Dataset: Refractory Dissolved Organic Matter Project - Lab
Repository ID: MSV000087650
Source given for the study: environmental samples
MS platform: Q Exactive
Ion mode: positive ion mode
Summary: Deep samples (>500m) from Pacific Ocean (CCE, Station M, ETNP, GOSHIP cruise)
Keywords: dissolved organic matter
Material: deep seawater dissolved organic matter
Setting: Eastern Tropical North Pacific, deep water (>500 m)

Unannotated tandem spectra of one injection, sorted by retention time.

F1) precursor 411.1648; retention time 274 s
245.0806(1486),
273.1120(1843),
287.1266(2044),
315.1236(2056),
333.0974(1729),
351.1547(1440),
365.1703(1783),
379.1500(1695),
393.1620(2051),
411.1688(10000)

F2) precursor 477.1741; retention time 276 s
53.0152(4525),
53.0192(4607),
371.1147(3520),
399.1493(3059),
413.1664(3566),
415.1751(4759),
431.1736(3686),
433.1493(4949),
445.1576(3279),
459.1675(10000)

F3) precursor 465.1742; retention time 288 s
327.1245(3782),
337.1093(3239),
359.1525(3722),
369.1347(4942),
387.1509(4639),
403.1748(4365),
421.1483(3636),
433.1585(4726),
447.1264(3917),
447.1686(10000)

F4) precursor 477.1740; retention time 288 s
53.0151(497),
53.0190(711),
201.0900(471),
371.1472(379),
399.1475(386),
415.1733(628),
433.1868(515),
445.1547(554),
459.1590(1100),
477.1786(10000)

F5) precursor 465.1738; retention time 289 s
327.1244(3106),
345.1367(3639),
359.1519(4132),
369.1340(3095),
383.1509(2976),
387.1496(4507),
403.1769(3660),
421.1524(4115),
433.1581(3738),
447.1658(10000)

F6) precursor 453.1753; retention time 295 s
311.1277(761),
315.1232(917),
329.1386(1053),
343.1166(726),
347.1506(648),
357.1347(843),
409.1479(809),
435.1251(666),
435.1682(889),
453.1817(10000)

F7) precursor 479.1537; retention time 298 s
181.0855(372),
297.1155(403),
355.1562(419),
373.1685(552),
387.1454(455),
417.1554(641),
433.1981(403),
435.1666(704),
461.1337(1071),
479.1573(10000)

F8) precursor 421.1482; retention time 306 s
315.1246(624),
343.1175(635),
347.1523(598),
357.1682(825),
359.1470(703),
361.1278(707),
375.1398(618),
403.1323(1035),
403.1812(906),
421.1424(10000)

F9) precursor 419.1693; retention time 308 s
299.1275(695),
313.1436(840),
341.1393(595),
355.1536(627),
359.1516(826),
373.1288(585),
373.1676(742),
387.1448(720),
401.1582(870),
419.1714(10000)

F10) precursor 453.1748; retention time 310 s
231.1025(698),
273.1151(553),
287.1293(656),
315.1242(573),
357.1359(774),
389.1672(551),
389.8150(801),
393.1602(630),
435.1674(1174),
453.1787(10000)

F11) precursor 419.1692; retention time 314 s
285.1136(531),
313.1466(549),
327.1244(522),
341.1410(785),
355.1553(715),
359.1528(804),
373.1662(745),
387.1504(503),
401.1616(1143),
419.1714(10000)

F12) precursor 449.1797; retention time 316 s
325.1438(4829),
343.1548(5108),
353.1370(4974),
357.1348(4755),
371.1494(5365),
389.1638(6958),
403.1771(5982),
405.1896(4946),
417.1598(5514),
431.1725(10000)

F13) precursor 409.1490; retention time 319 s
285.1476(7328),
289.1071(7508),
299.1281(6978),
331.1175(7322),
331.1546(7280),
349.1258(9040),
363.1443(6978),
377.1677(10000),
391.1314(9056),
391.1808(8993)

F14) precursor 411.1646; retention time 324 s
137.0591(1182),
245.1186(1312),
287.1291(1527),
301.1090(1550),
315.1254(1582),
333.1368(1736),
351.1566(1534),
365.1741(1672),
393.1601(1725),
411.1693(10000)

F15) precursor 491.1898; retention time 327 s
325.1440(301),
367.1541(538),
385.1660(283),
395.1511(427),
413.1611(283),
429.1906(507),
447.1648(401),
459.1679(599),
473.1833(1017),
491.1963(10000)

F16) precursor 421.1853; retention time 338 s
325.1418(963),
343.1163(836),
343.1532(982),
361.1283(1176),
361.1641(1116),
385.1645(968),
389.1609(1194),
403.1349(837),
403.1750(1399),
421.1906(10000)

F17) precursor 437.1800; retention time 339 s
313.1435(751),
317.1391(876),
331.1535(885),
341.1396(937),
359.1460(1202),
387.1442(754),
391.1768(1074),
405.1570(1041),
419.1668(1118),
437.1849(10000)

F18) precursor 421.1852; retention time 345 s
301.1460(5876),
315.1248(6868),
315.1604(5315),
329.1404(5828),
343.1550(8123),
347.1510(5380),
357.1697(5418),
385.1671(6027),
403.1382(5600),
403.1739(10000)

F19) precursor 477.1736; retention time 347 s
53.0190(655),
339.1221(412),
353.1763(376),
399.1434(373),
415.1704(368),
417.1547(343),
433.1825(630),
459.1634(483),
459.2072(518),
477.1672(10000)

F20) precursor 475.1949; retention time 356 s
199.1481(2601),
323.1256(2850),
323.1591(2834),
337.1412(3562),
355.1503(4177),
369.1672(4123),
397.1662(6289),
413.1958(4134),
431.2069(4028),
457.1877(10000)

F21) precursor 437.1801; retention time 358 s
313.1428(930),
327.1219(728),
345.1317(803),
359.1471(1082),
363.1450(778),
373.1620(896),
387.1433(719),
393.1517(760),
419.1689(1014),
437.1829(10000)

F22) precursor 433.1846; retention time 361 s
295.1319(480),
309.1462(494),
341.1368(549),
341.1739(568),
355.1528(891),
369.1696(776),
373.1644(554),
387.1805(676),
415.1719(1100),
433.1889(10000)

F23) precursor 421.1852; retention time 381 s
283.1339(677),
285.1505(683),
315.1615(622),
343.1566(946),
357.1721(814),
361.1671(1124),
375.1843(690),
389.1656(704),
403.1725(1093),
421.1884(10000)

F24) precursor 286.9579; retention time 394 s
62.9999(2184),
64.9963(1332),
98.9837(5073),
124.9994(8125),
160.9761(10000),
162.9729(4966),
186.9917(895),
222.9682(4829),
224.9653(9712),
286.9574(4163)

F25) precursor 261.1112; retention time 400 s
139.0727(85),
201.0904(112),
201.1268(78),
215.1067(70),
233.1533(68),
243.1383(51),
246.1022(57),
261.1085(10000)

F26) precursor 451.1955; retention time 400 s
103.1071(422),
321.1302(1420),
341.1383(703),
391.1354(420),
391.1769(415),
401.1628(536),
407.2025(424),
419.1734(630),
433.1867(667),
451.1987(10000)

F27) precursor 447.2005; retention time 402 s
309.1485(623),
327.1604(502),
341.1771(732),
351.1609(607),
369.1723(522),
411.1429(495),
412.3104(498),
415.1791(681),
429.1904(1222),
447.2070(10000)

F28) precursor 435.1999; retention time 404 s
297.1464(4733),
315.1573(7622),
325.1441(5787),
339.1587(6892),
343.1521(6442),
357.1675(9152),
375.1799(5765),
385.1638(5114),
399.1786(4447),
417.1890(10000)

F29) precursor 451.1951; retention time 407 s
107.0848(385),
321.1323(1165),
327.1602(539),
331.1547(606),
345.1687(431),
373.1671(591),
387.1449(376),
419.1707(638),
433.1906(619),
451.1989(10000)

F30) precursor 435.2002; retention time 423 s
162.0803(580),
217.0836(530),
259.1338(498),
315.1597(891),
329.1750(577),
357.1710(1132),
375.1798(917),
403.1774(529),
417.1924(981),
435.2062(10000)

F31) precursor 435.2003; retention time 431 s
315.1221(655),
325.1410(1099),
329.1754(944),
343.1530(1812),
357.1685(1194),
371.1866(995),
375.1833(1160),
403.1356(768),
417.1915(1171),
435.2059(10000)

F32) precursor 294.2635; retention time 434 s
89.0077(5786),
89.0632(6020),
96.0995(6722),
118.9459(6353),
135.8797(6306),
142.9707(5593),
152.0223(5796),
214.0673(5666),
234.0750(10000),
240.9527(5848)

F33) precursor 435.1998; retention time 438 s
76.9290(512),
254.8126(517),
263.2794(573),
343.1518(833),
357.1703(876),
391.2099(599),
417.1877(1257),
425.4360(524),
433.2944(531),
435.2036(10000)

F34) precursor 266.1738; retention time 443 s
65.0095(96),
100.8885(107),
116.9610(104),
138.9413(111),
144.0839(106),
197.2270(104),
266.1719(10000)

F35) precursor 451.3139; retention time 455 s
86.1042(164),
95.0997(221),
203.9656(170),
249.1948(305),
253.7579(174),
296.1149(162),
357.2265(169),
388.1346(261),
419.2868(10000),
451.3122(3147)

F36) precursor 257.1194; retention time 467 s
144.9926(10000),
165.0892(142),
197.0949(111),
215.1056(138),
257.1168(6318)

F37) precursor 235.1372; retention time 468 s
133.1001(4612),
134.9520(3776),
156.9727(3870),
157.2025(4257),
175.0748(4062),
175.1109(6861),
179.1055(10000),
191.0431(6819),
195.8819(4206),
217.1211(4311)

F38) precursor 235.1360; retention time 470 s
62.0769(4987),
64.9947(5038),
97.9570(7197),
133.9666(4642),
135.1312(4636),
175.0741(9112),
175.1100(10000),
179.1052(7190),
195.7746(4355),
217.1594(4556)

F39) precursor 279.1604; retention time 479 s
64.8833(1779),
71.1006(1730),
120.0122(1916),
149.0234(10000),
219.0562(3984),
251.1434(2010),
279.1581(5166)

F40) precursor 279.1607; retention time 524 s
56.0138(2626),
72.0539(2368),
119.0730(3218),
122.8440(2717),
135.1173(3062),
147.1156(2985),
149.0231(10000),
157.9836(2603),
174.0095(2392),
179.1414(2705)

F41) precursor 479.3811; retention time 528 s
64.0332(541),
67.0965(677),
87.0554(614),
132.0735(645),
133.9774(567),
182.2269(686),
210.1817(654),
248.8552(723),
419.6970(619),
479.3802(10000)

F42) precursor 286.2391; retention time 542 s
95.0849(357),
109.1006(486),
135.1160(334),
191.1787(1177),
208.2053(1110),
209.1895(1060),
226.2160(654),
236.1996(336),
254.2106(10000),
255.1946(319)

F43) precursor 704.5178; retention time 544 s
125.9021(578),
249.7845(470),
269.2259(355),
279.8503(376),
321.0938(414),
346.3257(417),
461.3309(3220),
475.3500(1167),
566.8259(355),
704.5158(10000)

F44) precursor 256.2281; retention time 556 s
95.0852(7483),
112.9822(3684),
130.8693(4269),
185.8923(3706),
203.1792(7728),
212.0269(4536),
238.2158(9131),
240.7816(3912),
248.0493(3998),
256.2277(10000)

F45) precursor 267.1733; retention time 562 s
57.9008(203),
98.9836(10000),
116.9946(983),
121.1009(233),
140.0099(356),
151.1110(557),
155.0463(1440),
207.1004(283),
249.1827(456),
267.1720(981)

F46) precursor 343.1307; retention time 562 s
55.9492(129),
79.0195(120),
159.0792(274),
192.7826(129),
218.1629(152),
236.9904(441),
255.1957(128),
264.1498(260),
325.0603(543),
343.1301(10000)

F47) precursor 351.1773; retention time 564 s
83.0475(1110),
126.0133(934),
157.0467(1006),
174.1089(962),
245.1166(1387),
287.7381(866),
314.7249(942),
333.2790(1557),
344.3024(891),
351.1776(10000)

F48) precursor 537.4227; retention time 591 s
55.9823(374),
65.9189(348),
181.8322(393),
183.9360(385),
201.7880(421),
281.2961(1171),
282.2781(7310),
299.3042(1685),
505.3981(437),
537.4213(10000)

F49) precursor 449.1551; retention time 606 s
133.0651(652),
365.0851(277),
367.1057(361),
383.0961(1464),
401.1085(351),
403.1227(2620),
408.1294(406),
421.1333(10000),
426.1386(3296),
444.1495(2947)

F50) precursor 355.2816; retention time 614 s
355.1608(99),
355.1794(62),
355.2025(161),
355.2156(164),
355.2467(2068),
355.2843(10000)

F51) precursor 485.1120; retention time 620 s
53.9013(525),
68.9418(96),
228.2314(137),
255.2339(180),
256.2641(172),
270.7479(98),
350.8932(140),
357.1460(1313),
359.1468(97),
485.1108(10000)

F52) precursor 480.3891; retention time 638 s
55.0664(3841),
87.0437(10000),
94.9849(3581),
116.0830(3735),
142.9716(4118),
184.0298(4022),
246.0764(3883),
297.2780(3735),
334.2738(6122),
375.9533(3965)

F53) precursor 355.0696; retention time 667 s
73.0462(628),
91.0567(10000),
109.0673(402),
114.0728(1892),
268.9771(2852),
285.0085(6680),
286.9879(2222),
303.0189(4351),
305.0001(462),
355.0702(7080)

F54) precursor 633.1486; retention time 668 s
248.1612(4924),
250.1770(5820),
264.2679(176),
266.1717(10000),
390.2959(834),
406.2914(8105),
475.3480(894),
633.1491(844)

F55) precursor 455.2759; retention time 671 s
141.1271(522),
171.0040(152),
181.1198(154),
189.0144(153),
315.1558(1783),
329.1377(428),
329.1733(134),
357.1701(149),
395.3138(201),
455.2780(10000)

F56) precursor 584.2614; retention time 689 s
51.9110(229),
69.0350(288),
89.0967(247),
163.1025(253),
257.0005(251),
269.1028(291),
286.1306(5332),
299.1380(10000),
310.7272(263),
371.1645(384)

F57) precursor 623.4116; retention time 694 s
167.0679(677),
313.1644(877),
367.1710(4346),
371.1655(632),
425.3304(655),
439.3429(1519),
447.3068(2842),
478.2662(482),
493.3483(6348),
623.4095(10000)

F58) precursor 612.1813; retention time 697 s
91.0569(4468),
167.0549(3052),
239.0943(5713),
241.0911(2666),
285.0086(2096),
299.0609(3994),
301.0583(3357),
355.0689(6050),
356.0695(4028),
357.0668(10000)

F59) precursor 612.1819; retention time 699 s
91.0569(4429),
167.0550(3652),
239.0945(6172),
241.0914(2864),
285.0088(2156),
299.0610(4004),
301.0586(3398),
355.0692(6372),
356.0697(4165),
357.0672(10000)

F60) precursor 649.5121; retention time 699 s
291.2033(3528),
307.1982(6963),
335.2292(6597),
377.2754(2140),
419.3248(1936),
431.3582(1802),
447.3541(9536),
475.3496(6548),
491.3800(10000),
507.3747(2712)
